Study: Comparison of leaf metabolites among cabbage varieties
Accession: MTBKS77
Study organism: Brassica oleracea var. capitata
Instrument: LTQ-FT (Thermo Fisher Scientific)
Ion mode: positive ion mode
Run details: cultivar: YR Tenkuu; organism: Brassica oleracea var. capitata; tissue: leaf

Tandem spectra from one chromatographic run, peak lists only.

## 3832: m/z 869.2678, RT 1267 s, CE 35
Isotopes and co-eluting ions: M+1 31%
(369.1304,100);
(339.0981,43);
(501.0815,41);
(321.1439,14);
(707.1712,10);
(351.0708,8);
(544.8563,6);
(823.4738,4);
(302.7668,3);
(285.0647,3)

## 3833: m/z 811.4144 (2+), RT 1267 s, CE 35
(736.6403,100);
(680.6042,34);
(679.7719,23);
(737.4614,19);
(788.1414,17);
(722.7436,15);
(1164.5176,13);
(1165.5834,13);
(666.1535,13);
(793.2548,9)

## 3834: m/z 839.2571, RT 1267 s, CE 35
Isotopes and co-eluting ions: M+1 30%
(369.1577,100);
(471.0019,62);
(308.8691,23);
(708.0916,19);
(350.9965,10);
(676.8834,9);
(823.2862,6);
(681.3754,5);
(816.5086,5);
(632.3528,5)

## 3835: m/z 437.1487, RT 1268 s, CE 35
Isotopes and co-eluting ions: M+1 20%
(308.0920,100);
(179.1458,2);
(130.1430,1)

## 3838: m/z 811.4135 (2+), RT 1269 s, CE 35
(737.0140,100);
(736.3541,78);
(680.0663,71);
(788.1512,28);
(1164.6207,23);
(1165.6300,16);
(722.6524,15);
(680.8505,14);
(666.3902,10);
(1065.5057,9)

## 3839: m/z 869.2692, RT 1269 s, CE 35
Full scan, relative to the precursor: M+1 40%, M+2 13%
(369.1209,100);
(501.0109,65);
(339.1400,50);
(707.2657,13);
(530.8466,8);
(793.7630,7);
(626.4739,6);
(706.6362,5);
(351.1519,5);
(545.0223,4)

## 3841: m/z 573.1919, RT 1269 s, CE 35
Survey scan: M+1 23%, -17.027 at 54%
(394.0833,100);
(330.1241,9);
(348.1937,4);
(555.8026,4);
(544.1374,3);
(543.4450,2);
(554.7117,2);
(308.2623,1);
(557.7458,1);
(563.4875,1)

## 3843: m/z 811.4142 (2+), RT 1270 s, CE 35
(737.0475,100);
(680.1066,69);
(736.3557,65);
(788.1320,25);
(1164.6554,23);
(666.1374,23);
(1165.6047,16);
(722.7114,16);
(680.8998,12);
(793.2147,10)

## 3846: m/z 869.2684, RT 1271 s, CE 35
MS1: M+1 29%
(369.0271,100);
(339.0426,60);
(501.0804,44);
(706.8132,41);
(836.9751,22);
(832.1304,19);
(795.0673,16);
(859.4066,15);
(727.4718,12);
(794.0327,11)

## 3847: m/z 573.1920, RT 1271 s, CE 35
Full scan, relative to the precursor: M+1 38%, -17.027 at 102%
(394.0675,100);
(330.1430,14);
(348.2169,6);
(556.1042,4);
(376.0494,4);
(308.0169,4);
(350.2067,3);
(555.1822,2);
(516.0799,1);
(538.0304,1)

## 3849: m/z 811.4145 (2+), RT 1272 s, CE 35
(736.6177,100);
(680.1352,42);
(737.4682,18);
(788.5263,15);
(1164.5525,13);
(1165.5935,11);
(666.0223,10);
(722.5417,9);
(793.3057,8);
(723.1678,7)

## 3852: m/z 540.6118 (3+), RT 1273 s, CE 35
(736.5966,100);
(476.6095,96);
(489.4897,85);
(793.0956,53);
(512.0911,50);
(471.4722,46);
(522.3607,38);
(495.0259,35);
(459.6783,28);
(687.4533,24)
